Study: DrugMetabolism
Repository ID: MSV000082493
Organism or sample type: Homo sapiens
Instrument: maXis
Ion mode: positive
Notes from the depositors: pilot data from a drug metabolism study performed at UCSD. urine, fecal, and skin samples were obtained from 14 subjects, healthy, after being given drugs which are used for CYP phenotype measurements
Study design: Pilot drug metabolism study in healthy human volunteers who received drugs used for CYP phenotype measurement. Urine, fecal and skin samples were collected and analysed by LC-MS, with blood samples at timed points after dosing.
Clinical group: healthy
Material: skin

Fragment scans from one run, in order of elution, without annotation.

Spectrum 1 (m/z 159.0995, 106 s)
mz_array = [81.0650, 97.0279, 97.0604, 99.0795, 108.9549, 123.0782, 124.9971, 141.0880, 141.1157, 142.0943, 143.0124, 144.0715, 147.0459, 153.9539, 159.0984];
intensity_array = [6, 3, 11, 7, 2, 8, 5, 100, 4, 7, 2, 2, 2, 7, 14];

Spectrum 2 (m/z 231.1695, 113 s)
mz_array = [85.0427, 105.0316, 132.0945, 155.0666, 167.0543, 168.1399, 173.0836, 173.1489, 177.0864, 181.0433, 202.0663, 207.9692, 211.0324, 212.1049, 215.0261, 216.0972];
intensity_array = [45, 53, 100, 67, 45, 37, 43, 67, 49, 37, 80, 37, 59, 63, 67, 45];

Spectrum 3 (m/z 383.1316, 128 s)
mz_array = [136.0709, 139.0373, 169.0549, 184.0997, 193.0832, 223.0933, 224.0795, 225.1107, 267.0995, 275.0435, 281.0820, 295.1381, 348.8860, 365.1143, 373.3424, 379.2095, 381.1808, 383.1313];
intensity_array = [9, 15, 10, 10, 10, 46, 10, 14, 10, 12, 9, 11, 11, 9, 9, 10, 17, 100];

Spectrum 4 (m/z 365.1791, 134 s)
mz_array = [81.0667, 127.0357, 161.0928, 167.0688, 168.0788, 181.0524, 185.1247, 195.1100, 218.9920, 219.1183, 255.1133, 265.0888, 273.0926, 324.1975, 347.1666, 348.1751, 363.1504, 365.1783];
intensity_array = [4, 3, 2, 5, 2, 2, 3, 2, 2, 2, 4, 3, 3, 8, 27, 4, 4, 100];

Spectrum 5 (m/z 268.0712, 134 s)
mz_array = [124.0364, 137.0608, 147.0512, 148.9940, 153.0567, 163.0671, 179.1127, 191.0360, 202.0533, 209.1428, 211.0858, 220.1287, 238.0233, 245.0399, 247.0671, 251.0689, 252.0845, 268.0688];
intensity_array = [69, 85, 37, 41, 40, 37, 41, 49, 39, 37, 40, 37, 55, 63, 44, 41, 45, 100];

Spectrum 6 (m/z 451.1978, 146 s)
mz_array = [155.0735, 193.0787, 217.0899, 219.0638, 227.0900, 280.0851, 281.1333, 283.1588, 301.1656, 315.0979, 329.1336, 345.1324, 347.1501, 348.1591, 349.1836, 421.1868, 422.1836, 435.0965];
intensity_array = [19, 18, 20, 18, 30, 20, 58, 20, 19, 19, 21, 23, 100, 23, 18, 63, 21, 18];

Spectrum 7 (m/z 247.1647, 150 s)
mz_array = [85.0357, 103.0458, 115.0473, 116.0503, 117.0656, 119.0872, 126.1246, 149.0936, 154.1206, 155.1040, 172.1306, 175.0958, 185.0941, 197.0174, 205.0939, 215.1358, 231.1262, 247.1655];
intensity_array = [12, 2, 6, 2, 2, 2, 3, 3, 8, 2, 5, 4, 2, 2, 2, 3, 3, 100];

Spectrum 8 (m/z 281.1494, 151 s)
mz_array = [86.0925, 123.0761, 139.0485, 159.1064, 179.0643, 185.0908, 187.0826, 203.0718, 205.1628, 223.0854, 237.0912, 241.0263, 244.0903, 249.8113, 251.1285, 265.1396, 279.1137, 279.1393];
intensity_array = [19, 14, 83, 12, 12, 15, 16, 16, 12, 24, 16, 13, 16, 13, 27, 100, 24, 29];

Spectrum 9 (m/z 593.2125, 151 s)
mz_array = [137.0569, 165.0509, 181.0477, 249.0603, 267.1584, 279.1181, 281.0986, 281.1384, 283.1517, 323.1521, 337.1051, 365.1358, 366.1352, 434.1732, 439.1412, 470.1713, 575.1888, 591.2537];
intensity_array = [100, 11, 18, 10, 10, 12, 10, 17, 25, 10, 49, 16, 10, 12, 20, 11, 10, 14];

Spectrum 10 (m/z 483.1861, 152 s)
mz_array = [127.0373, 145.0464, 157.0507, 181.0471, 205.0853, 206.0883, 207.1008, 219.1013, 241.0764, 249.1058, 261.1132, 271.0928, 275.1253, 303.1263, 309.1295, 321.1292, 339.1530, 481.2654];
intensity_array = [13, 15, 19, 28, 100, 23, 67, 21, 16, 12, 18, 13, 21, 39, 19, 13, 13, 86];

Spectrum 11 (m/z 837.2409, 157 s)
mz_array = [156.0088, 249.1111, 267.1225, 285.0209, 286.0233, 287.0178, 288.0228];
intensity_array = [17, 10, 5, 100, 17, 36, 2];

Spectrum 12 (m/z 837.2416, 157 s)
mz_array = [156.0100, 249.1098, 250.1148, 267.1196, 285.0205, 286.0227, 287.0178, 288.0189];
intensity_array = [14, 6, 2, 4, 100, 15, 32, 3];

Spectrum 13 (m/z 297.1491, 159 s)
mz_array = [99.0767, 107.0459, 131.0458, 132.0520, 133.0628, 139.0472, 177.0905, 199.0720, 211.0727, 219.0813, 223.0756, 225.0893, 237.0901, 258.0844, 279.1383, 280.1436, 295.1638, 297.1514];
intensity_array = [6, 7, 22, 6, 44, 26, 9, 20, 15, 7, 12, 8, 20, 14, 100, 14, 87, 93];

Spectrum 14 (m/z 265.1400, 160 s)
mz_array = [83.0152, 99.0414, 125.0911, 135.0792, 152.0599, 171.0803, 187.1062, 188.0832, 189.1276, 205.0826, 209.1126, 231.1249, 246.1437, 247.1338, 248.0526, 248.1235, 249.1180, 265.1415];
intensity_array = [3, 5, 2, 4, 3, 3, 3, 3, 3, 5, 3, 2, 4, 6, 3, 4, 3, 100];

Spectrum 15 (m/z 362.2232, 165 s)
mz_array = [80.0512, 89.0556, 114.0896, 124.0797, 133.0827, 137.0534, 145.0986, 146.0922, 151.0770, 163.0728, 177.1076, 181.0480, 203.1128, 294.1098, 295.1378, 307.1507, 327.1567, 345.1351];
intensity_array = [19, 65, 15, 20, 100, 25, 19, 21, 16, 29, 28, 14, 19, 17, 34, 22, 14, 18];

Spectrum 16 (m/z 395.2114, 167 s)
mz_array = [87.0405, 89.0556, 95.0542, 125.0949, 133.0879, 144.0753, 166.0889, 177.1096, 188.1001, 189.0536, 211.0928, 221.0799, 254.1432, 263.0800, 335.1468, 337.1606, 393.1897, 393.2247];
intensity_array = [11, 41, 14, 16, 49, 38, 26, 15, 13, 11, 94, 12, 11, 22, 14, 12, 100, 46];

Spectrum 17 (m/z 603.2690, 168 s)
mz_array = [227.0619, 245.0680, 263.0800, 264.0826, 415.1649, 416.1672, 417.1655, 433.1768];
intensity_array = [2, 11, 16, 3, 100, 21, 4, 5];

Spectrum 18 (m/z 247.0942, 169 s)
mz_array = [83.0763, 111.0717, 113.0942, 117.0142, 138.0639, 159.1080, 170.9980, 182.0909, 183.0940, 192.1111, 194.0675, 213.1109, 220.0882, 228.0563, 229.1018, 231.0980, 238.1200, 247.0935];
intensity_array = [4, 5, 3, 4, 4, 4, 4, 4, 5, 4, 4, 4, 5, 5, 7, 6, 4, 100];

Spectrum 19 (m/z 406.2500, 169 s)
mz_array = [80.0519, 89.0551, 124.0787, 131.0696, 133.0817, 146.0914, 155.0960, 164.1008, 177.1074, 189.0845, 211.0858, 221.1342, 222.0996, 253.0926, 257.0530, 267.0887, 349.1608, 369.0946];
intensity_array = [26, 100, 18, 19, 98, 41, 34, 22, 36, 23, 17, 16, 25, 18, 23, 26, 22, 21];

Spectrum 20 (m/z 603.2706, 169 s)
mz_array = [151.0392, 182.0441, 207.1392, 245.0692, 263.0758, 265.1374, 291.1194, 291.1565, 293.1738, 295.1288, 307.1537, 323.1444, 337.0985, 357.1940, 365.1413, 413.2536, 415.1639, 416.1646];
intensity_array = [11, 12, 11, 19, 23, 10, 35, 11, 11, 15, 38, 11, 30, 14, 28, 11, 100, 15];

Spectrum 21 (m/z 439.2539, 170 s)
mz_array = [89.0333, 89.0551, 133.0815, 144.0749, 147.0797, 155.0946, 177.1103, 188.1021, 221.1391, 232.1306, 262.0952, 283.0728, 347.1306, 419.2354, 437.1786, 437.2140, 437.2535, 439.2581];
intensity_array = [12, 60, 46, 13, 12, 15, 30, 26, 41, 17, 12, 12, 13, 15, 28, 26, 100, 56];

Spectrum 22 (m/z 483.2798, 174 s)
mz_array = [89.0559, 133.0846, 144.0765, 177.1122, 187.1109, 203.0620, 210.1150, 221.1391, 232.1269, 267.1568, 273.2249, 297.0430, 306.1132, 311.1436, 417.2397, 480.2608, 481.2118, 481.2798];
intensity_array = [45, 100, 58, 33, 13, 12, 18, 24, 15, 12, 12, 11, 18, 18, 11, 19, 30, 35];

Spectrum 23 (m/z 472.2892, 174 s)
mz_array = [87.0402, 89.0552, 124.0746, 133.0833, 146.0868, 155.0959, 168.1009, 177.1094, 183.0661, 199.1249, 209.0712, 263.1275, 285.0627, 469.2639, 470.2108, 470.2419, 470.2794, 470.3127];
intensity_array = [11, 58, 14, 100, 11, 20, 16, 30, 12, 24, 13, 15, 11, 28, 12, 21, 17, 17];

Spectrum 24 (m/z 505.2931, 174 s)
mz_array = [89.0563, 133.0827, 144.0732, 163.0749, 166.0883, 175.0967, 177.1080, 188.1024, 210.1120, 211.1668, 221.1375, 232.1277, 233.0775, 276.1559, 293.1316, 293.1721, 337.0993, 505.2904];
intensity_array = [45, 100, 58, 20, 53, 16, 37, 47, 25, 18, 30, 40, 25, 19, 22, 17, 21, 32];

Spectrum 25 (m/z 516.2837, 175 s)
mz_array = [89.0551, 103.0359, 133.0804, 144.0799, 188.1021, 209.1519, 211.1689, 223.1658, 233.0773, 305.1354, 306.1404, 307.1534, 309.1704, 358.1487, 505.2935, 513.2708, 513.7833, 516.2843];
intensity_array = [6, 3, 3, 4, 5, 6, 10, 3, 12, 5, 3, 14, 8, 3, 3, 9, 11, 100];

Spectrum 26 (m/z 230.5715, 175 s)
mz_array = [89.0554, 105.0296, 106.0324, 145.0139, 149.0573, 150.0596, 160.9901, 163.0266, 178.9993, 181.0373, 182.0457, 197.0121, 198.0174, 207.0529, 215.0214, 216.0241, 223.0281, 225.0637];
intensity_array = [3, 100, 12, 5, 20, 20, 8, 19, 14, 18, 3, 25, 4, 20, 53, 5, 3, 25];

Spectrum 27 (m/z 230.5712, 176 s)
mz_array = [105.0296, 106.0349, 125.0937, 145.0159, 149.0558, 150.0602, 160.9902, 163.0257, 178.9984, 181.0351, 184.0003, 197.0112, 207.0527, 208.0627, 215.0217, 216.0262, 225.0632, 229.0581];
intensity_array = [100, 8, 2, 5, 26, 14, 6, 15, 19, 11, 4, 46, 12, 2, 74, 4, 17, 3];

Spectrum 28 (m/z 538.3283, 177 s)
mz_array = [89.0551, 102.0650, 124.0785, 133.0826, 139.0339, 155.0968, 177.1116, 199.1243, 233.0759, 239.1472, 243.1527, 297.1828, 333.1601, 477.2487, 478.2485, 535.2868, 535.3200, 536.2833];
intensity_array = [34, 27, 29, 100, 32, 31, 75, 24, 34, 20, 27, 21, 33, 28, 35, 27, 29, 27];

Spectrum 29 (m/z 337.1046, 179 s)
mz_array = [107.0825, 143.0891, 153.0894, 167.0685, 177.1283, 181.0506, 199.1135, 219.0221, 234.1276, 241.1236, 285.0671, 285.0986, 285.1466, 293.1490, 301.1418, 301.1792, 335.1820, 337.1038];
intensity_array = [1, 1, 2, 2, 1, 2, 1, 1, 1, 1, 1, 1, 1, 1, 1, 1, 37, 100];

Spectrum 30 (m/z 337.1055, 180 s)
mz_array = [107.0355, 139.0951, 139.1130, 145.0806, 151.0713, 181.0508, 182.0397, 195.1015, 233.0633, 235.0769, 244.1248, 249.1139, 271.0659, 274.1766, 308.0959, 308.2000, 335.1839, 337.1042];
intensity_array = [1, 1, 1, 1, 1, 3, 1, 1, 1, 1, 1, 1, 1, 1, 1, 1, 40, 100];

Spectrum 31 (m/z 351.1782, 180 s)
mz_array = [113.0551, 151.0978, 181.1009, 183.0979, 201.0757, 213.0888, 232.1646, 235.0943, 236.0977, 251.1330, 293.1345, 322.1640, 333.1624, 333.2086, 349.1239, 349.1646, 349.2020, 351.1781];
intensity_array = [5, 5, 5, 7, 4, 6, 5, 22, 10, 5, 31, 5, 6, 11, 6, 28, 27, 100];

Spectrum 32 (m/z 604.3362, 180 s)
mz_array = [89.0570, 133.0826, 146.0910, 155.0953, 177.1124, 221.1381, 243.1528, 263.0838, 277.0996, 309.1686, 321.1710, 337.1069, 365.1385, 558.8980, 601.3673, 601.8430, 602.3574, 604.3340];
intensity_array = [12, 43, 19, 19, 20, 9, 18, 7, 9, 17, 10, 15, 20, 7, 9, 15, 11, 100];

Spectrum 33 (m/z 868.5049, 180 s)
mz_array = [177.0867, 237.1485, 277.1050, 283.1692, 343.1011, 541.3088, 552.3174, 560.3345, 578.3408, 603.1620, 606.6940, 633.2192, 687.5378, 774.2671, 791.3798, 848.9808, 849.3809, 868.5047];
intensity_array = [1, 1, 1, 1, 1, 1, 1, 1, 1, 1, 1, 1, 1, 1, 1, 1, 1, 100];

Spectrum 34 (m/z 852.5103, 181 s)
mz_array = [852.3755, 852.5100];
intensity_array = [1, 100];

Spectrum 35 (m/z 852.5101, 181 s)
mz_array = [852.5099, 852.6218];
intensity_array = [100, 1];

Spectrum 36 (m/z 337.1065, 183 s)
mz_array = [99.0782, 105.0239, 139.0358, 163.0633, 169.0450, 182.0732, 191.1468, 209.1225, 213.1214, 250.1057, 261.1253, 278.1479, 283.1718, 289.1120, 303.1514, 317.1705, 335.1809, 337.1039];
intensity_array = [1, 1, 1, 1, 1, 1, 1, 1, 1, 1, 1, 1, 1, 1, 1, 1, 11, 100];

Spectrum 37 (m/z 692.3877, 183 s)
mz_array = [133.0821, 177.1169, 253.1421, 265.1470, 283.1597, 337.1068, 351.2145, 353.1977, 365.1990, 369.1857, 379.1230, 379.2154, 381.2004, 458.7610, 574.1361, 689.9132, 690.4233, 692.3879];
intensity_array = [9, 10, 9, 7, 11, 13, 11, 7, 13, 8, 8, 12, 9, 7, 10, 14, 13, 100];

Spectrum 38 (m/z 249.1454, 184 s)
mz_array = [85.0214, 86.0663, 115.0705, 119.0726, 121.1043, 123.0737, 137.0824, 149.0948, 150.0441, 152.0745, 157.0698, 160.0610, 169.0920, 177.0939, 203.1427, 220.0596, 238.0588, 249.1449];
intensity_array = [2, 1, 2, 2, 2, 2, 3, 2, 2, 3, 2, 2, 2, 2, 2, 2, 2, 100];

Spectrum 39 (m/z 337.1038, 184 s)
mz_array = [124.1046, 143.0807, 149.1286, 155.1070, 173.0994, 183.1349, 196.1323, 249.0700, 252.1241, 282.1271, 290.1752, 297.2198, 299.8409, 316.1016, 329.1608, 335.1422, 335.1807, 337.1056];
intensity_array = [1, 1, 1, 1, 1, 1, 1, 1, 1, 1, 1, 1, 1, 1, 1, 1, 11, 100];

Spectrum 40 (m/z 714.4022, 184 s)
mz_array = [165.1301, 229.1431, 283.1556, 291.0921, 299.1611, 311.1971, 367.2123, 368.2212, 369.2216, 391.2343, 419.2301, 444.2603, 566.6478, 592.5487, 623.2096, 711.4066, 711.9160, 714.4020];
intensity_array = [12, 10, 9, 8, 8, 10, 9, 10, 12, 11, 14, 9, 9, 11, 9, 8, 10, 100];

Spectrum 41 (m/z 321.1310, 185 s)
mz_array = [109.0621, 123.0769, 137.0975, 142.0541, 173.0833, 202.0743, 217.1282, 221.1155, 231.1007, 234.0946, 235.2991, 239.1104, 240.1121, 249.1440, 265.0999, 319.1162, 319.1521, 321.1300];
intensity_array = [6, 6, 6, 7, 5, 5, 6, 5, 5, 4, 4, 5, 5, 4, 5, 19, 14, 100];

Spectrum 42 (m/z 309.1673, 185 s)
mz_array = [99.0349, 133.0607, 139.0755, 166.0931, 171.0994, 195.1040, 225.1128, 245.0477, 265.1726, 275.1994, 286.0667, 291.1601, 291.1878, 293.2115, 307.1429, 307.1635, 307.1874, 309.1677];
intensity_array = [6, 4, 5, 4, 4, 4, 4, 18, 4, 5, 4, 8, 7, 6, 8, 10, 6, 100];

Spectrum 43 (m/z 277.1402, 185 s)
mz_array = [109.0621, 131.0600, 155.0966, 161.0800, 186.0669, 200.0844, 201.1013, 205.0961, 217.1030, 227.1064, 235.0799, 237.0531, 240.1507, 242.1276, 247.0925, 249.0569, 267.0507, 277.1421];
intensity_array = [8, 7, 7, 10, 9, 8, 7, 8, 7, 11, 8, 7, 9, 7, 10, 7, 9, 100];

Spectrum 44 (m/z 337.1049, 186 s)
mz_array = [145.0851, 146.0828, 155.1055, 163.1171, 166.0591, 175.0900, 209.1279, 231.0944, 239.1607, 247.0785, 249.1005, 251.1016, 291.1585, 319.1923, 335.1512, 335.1806, 335.2206, 337.1053];
intensity_array = [1, 1, 1, 1, 1, 1, 1, 1, 1, 1, 1, 1, 1, 1, 5, 7, 2, 100];

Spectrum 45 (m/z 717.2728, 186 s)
mz_array = [81.0661, 175.1133, 219.1402, 263.1635, 271.1728, 309.2081, 366.1953, 375.1765, 401.1655, 401.3024, 403.2234, 403.2560, 405.1891, 445.1979, 458.0533, 714.9032, 715.3773, 717.2742];
intensity_array = [3, 2, 5, 3, 4, 2, 2, 2, 2, 3, 2, 3, 3, 2, 3, 4, 3, 100];

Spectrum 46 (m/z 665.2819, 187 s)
mz_array = [83.0441, 145.0841, 151.0782, 191.0898, 317.1261, 331.1565, 332.1492, 337.1067, 339.6885, 343.1492, 349.1601, 349.1973, 350.2040, 351.2128, 365.1900, 367.1581, 403.1554, 439.1880];
intensity_array = [27, 54, 27, 17, 25, 61, 17, 38, 15, 18, 31, 100, 22, 79, 23, 25, 16, 16];

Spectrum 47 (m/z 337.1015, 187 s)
mz_array = [157.0921, 179.0752, 206.0902, 209.0773, 216.1202, 220.1130, 225.0627, 226.8112, 227.1051, 234.0883, 239.1637, 263.0850, 280.1241, 283.1676, 293.0966, 319.1892, 335.1848, 337.1056];
intensity_array = [1, 1, 1, 1, 1, 1, 1, 1, 1, 1, 1, 1, 1, 1, 1, 1, 13, 100];

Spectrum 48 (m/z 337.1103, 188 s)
mz_array = [95.0852, 127.1092, 141.0887, 191.1090, 195.0595, 197.0965, 201.0715, 235.1225, 251.1280, 258.1100, 275.1586, 277.1385, 317.0753, 319.1797, 335.1473, 335.1859, 335.2333, 337.1053];
intensity_array = [1, 1, 1, 1, 1, 1, 1, 1, 1, 1, 1, 1, 1, 1, 3, 13, 1, 100];

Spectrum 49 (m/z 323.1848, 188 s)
mz_array = [123.0795, 124.0404, 141.0878, 149.0953, 153.0923, 176.0504, 207.1026, 218.0603, 230.0737, 240.1598, 249.1461, 250.1176, 250.1518, 261.1123, 307.1786, 321.1381, 321.1701, 323.1840];
intensity_array = [5, 5, 4, 6, 6, 4, 6, 5, 4, 11, 7, 4, 5, 6, 6, 8, 32, 100];

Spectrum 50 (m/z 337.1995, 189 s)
mz_array = [153.0925, 153.1387, 189.1353, 193.0768, 199.1124, 202.0948, 223.1022, 225.0719, 234.1222, 243.1061, 251.1836, 265.0826, 265.1429, 265.1923, 293.1745, 320.1684, 335.1874, 337.1990];
intensity_array = [2, 2, 1, 1, 1, 2, 2, 1, 2, 1, 2, 2, 1, 1, 3, 2, 17, 100];

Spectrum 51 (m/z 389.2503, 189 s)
mz_array = [117.0627, 141.1063, 173.1337, 175.0687, 203.0466, 223.1322, 235.0857, 237.1298, 249.1125, 259.9967, 263.1421, 296.1509, 301.2593, 351.2211, 370.1283, 373.2312, 387.1719, 389.2501];
intensity_array = [3, 3, 4, 4, 3, 3, 5, 3, 4, 3, 4, 3, 4, 6, 4, 4, 5, 100];

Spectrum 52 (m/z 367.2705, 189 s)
mz_array = [99.0419, 123.0378, 163.1123, 175.1328, 204.1081, 221.1511, 222.1246, 225.1089, 243.0992, 249.1429, 267.1566, 268.1132, 319.2176, 323.1264, 347.2242, 349.2104, 365.1368, 365.1924];
intensity_array = [8, 8, 5, 6, 5, 6, 5, 9, 7, 6, 11, 6, 6, 5, 7, 7, 100, 81];

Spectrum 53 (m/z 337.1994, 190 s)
mz_array = [95.0818, 127.0713, 129.0894, 136.0914, 155.0704, 160.0792, 161.1339, 183.0916, 191.0990, 195.0929, 234.1164, 249.1636, 279.1577, 283.7974, 335.1474, 335.1837, 335.2179, 337.1996];
intensity_array = [2, 2, 2, 1, 1, 1, 2, 1, 2, 1, 1, 1, 2, 1, 4, 17, 4, 100];

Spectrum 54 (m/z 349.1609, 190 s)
mz_array = [123.0759, 135.0793, 141.0884, 150.1314, 201.0441, 201.1691, 225.0736, 263.1266, 287.1703, 289.0965, 305.1203, 311.2381, 319.1018, 331.1824, 333.2071, 347.1897, 347.2492, 349.1637];
intensity_array = [4, 7, 4, 4, 4, 4, 4, 6, 5, 5, 4, 8, 5, 4, 4, 16, 4, 100];

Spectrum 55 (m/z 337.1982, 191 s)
mz_array = [127.0750, 155.0994, 167.1417, 175.1074, 177.1646, 205.1656, 219.0964, 254.1472, 265.1010, 267.0991, 293.0341, 311.0501, 320.1741, 320.2263, 330.1023, 335.1452, 335.1867, 337.2003];
intensity_array = [2, 2, 2, 2, 2, 2, 3, 2, 2, 2, 2, 2, 2, 3, 2, 6, 20, 100];

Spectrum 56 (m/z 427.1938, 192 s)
mz_array = [121.1085, 143.1046, 153.0865, 183.1034, 216.1245, 217.1525, 237.1401, 243.1306, 248.2136, 283.1549, 299.0679, 321.2115, 351.2062, 360.8788, 395.2438, 409.2425, 425.2152, 427.1933];
intensity_array = [4, 6, 6, 4, 5, 5, 4, 6, 5, 5, 6, 6, 7, 5, 5, 6, 32, 100];

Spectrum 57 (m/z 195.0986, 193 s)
mz_array = [95.0791, 118.0434, 128.9502, 130.9647, 135.1154, 139.0723, 150.0609, 153.0486, 162.0598, 163.0381, 172.0805, 176.0773, 183.0752, 189.0416, 189.0655, 195.0976];
intensity_array = [8, 7, 6, 4, 7, 8, 7, 11, 10, 6, 10, 7, 7, 11, 7, 100];

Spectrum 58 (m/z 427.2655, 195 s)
mz_array = [125.0932, 141.0919, 173.0884, 201.1645, 229.0916, 241.1232, 241.1405, 249.1118, 265.7963, 322.2046, 335.2244, 351.2136, 383.1478, 409.1103, 424.2421, 425.2158, 425.2579, 427.2660];
intensity_array = [4, 4, 3, 5, 3, 3, 4, 4, 3, 9, 4, 6, 4, 4, 4, 27, 12, 100];

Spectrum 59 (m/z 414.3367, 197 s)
mz_array = [101.0926, 103.0980, 143.1100, 161.0930, 175.1059, 205.0911, 245.1357, 248.1315, 267.1232, 300.1554, 315.1810, 352.1431, 364.2347, 379.2614, 412.1646, 412.2036, 412.2635, 414.3362];
intensity_array = [4, 4, 5, 4, 6, 3, 4, 3, 4, 4, 3, 8, 4, 3, 19, 6, 4, 100];

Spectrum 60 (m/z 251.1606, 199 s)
mz_array = [99.0741, 125.0937, 160.0581, 163.1191, 167.1105, 169.0665, 173.0925, 189.1089, 203.0434, 222.1058, 223.0665, 231.0564, 235.1667, 236.0859, 238.0970, 245.1328, 249.1416, 251.1611];
intensity_array = [3, 3, 5, 4, 3, 3, 3, 4, 3, 3, 3, 3, 4, 3, 7, 4, 6, 100];

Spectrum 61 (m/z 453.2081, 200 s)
mz_array = [133.0971, 209.0780, 210.0825, 225.0995, 249.1535, 251.0881, 261.1127, 309.1562, 333.1367, 335.1833, 375.2083, 377.1889, 393.2278, 433.2505, 450.2215, 450.2575, 451.2650, 453.2104];
intensity_array = [4, 8, 7, 4, 4, 4, 6, 7, 5, 39, 12, 5, 9, 6, 5, 9, 100, 76];

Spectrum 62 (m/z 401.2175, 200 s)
mz_array = [125.0922, 157.0881, 171.1001, 172.1205, 175.0978, 189.1081, 213.1129, 217.1505, 227.1269, 228.1706, 243.1154, 245.1389, 363.2528, 369.2248, 383.2027, 387.2555, 399.3153, 401.2204];
intensity_array = [11, 18, 8, 8, 9, 27, 23, 10, 32, 8, 8, 14, 9, 14, 18, 15, 15, 100];

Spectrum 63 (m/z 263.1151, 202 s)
mz_array = [105.0337, 261.1101, 263.1144];
intensity_array = [3, 100, 37];

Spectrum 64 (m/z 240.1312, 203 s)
mz_array = [105.0301, 163.0734, 164.0767];
intensity_array = [22, 100, 10];

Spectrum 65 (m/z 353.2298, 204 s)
mz_array = [109.0633, 127.0731, 151.1059, 159.1157, 165.1194, 177.1245, 185.0576, 205.1210, 222.0839, 237.1062, 279.0545, 304.1556, 317.1729, 335.1879, 335.2307, 351.2089, 351.3006, 353.2300];
intensity_array = [1, 2, 2, 1, 1, 1, 1, 1, 2, 1, 1, 2, 2, 3, 1, 13, 1, 100];

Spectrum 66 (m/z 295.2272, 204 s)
mz_array = [83.0798, 123.1134, 127.1174, 133.0981, 149.1307, 151.1073, 152.1131, 179.1415, 189.1111, 209.1137, 249.2161, 257.1430, 259.2050, 274.1031, 277.2187, 278.2202, 293.1772, 295.2294];
intensity_array = [15, 24, 14, 16, 22, 26, 21, 25, 32, 14, 14, 19, 14, 33, 100, 29, 17, 73];

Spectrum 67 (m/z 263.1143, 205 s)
mz_array = [261.1096, 263.1144];
intensity_array = [100, 25];

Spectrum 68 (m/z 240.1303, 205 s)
mz_array = [105.0296, 117.0876, 163.0735, 164.0768];
intensity_array = [24, 9, 100, 11];

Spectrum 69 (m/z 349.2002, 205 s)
mz_array = [99.0415, 127.1131, 153.0942, 155.1086, 165.0617, 182.1139, 191.1064, 193.0802, 193.1433, 229.1476, 232.1258, 258.1001, 293.2085, 329.0392, 347.1090, 347.1520, 347.1758, 349.1976];
intensity_array = [2, 3, 4, 3, 3, 3, 4, 4, 3, 3, 3, 6, 4, 3, 6, 3, 4, 100];

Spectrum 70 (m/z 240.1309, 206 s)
mz_array = [105.0298, 117.0875, 123.0407, 163.0733, 164.0772];
intensity_array = [24, 10, 2, 100, 11];

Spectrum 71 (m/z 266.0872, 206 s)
mz_array = [105.0303, 146.9909, 163.0738, 165.0716, 167.1047, 182.9706, 187.1078, 201.0630, 207.0278, 209.0313, 212.9886, 221.1469, 230.9978, 235.0049, 236.0056, 251.0177, 253.0110, 255.0326];
intensity_array = [60, 17, 37, 22, 19, 26, 20, 17, 26, 24, 18, 23, 18, 30, 17, 40, 100, 17];

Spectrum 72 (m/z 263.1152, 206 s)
mz_array = [105.0290, 261.1095, 263.1156];
intensity_array = [2, 100, 30];

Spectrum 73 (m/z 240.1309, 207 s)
mz_array = [99.0767, 105.0297, 117.0882, 163.0733, 164.0766];
intensity_array = [3, 24, 13, 100, 9];

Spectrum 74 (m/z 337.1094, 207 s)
mz_array = [141.0666, 163.0677, 181.1160, 185.0645, 233.0972, 244.0743, 247.1328, 250.1313, 251.3123, 255.0903, 259.1279, 262.1493, 291.2150, 292.1338, 293.0825, 301.1833, 311.0552, 335.2177];
intensity_array = [12, 12, 16, 13, 14, 11, 20, 11, 13, 13, 18, 13, 16, 12, 12, 20, 18, 100];
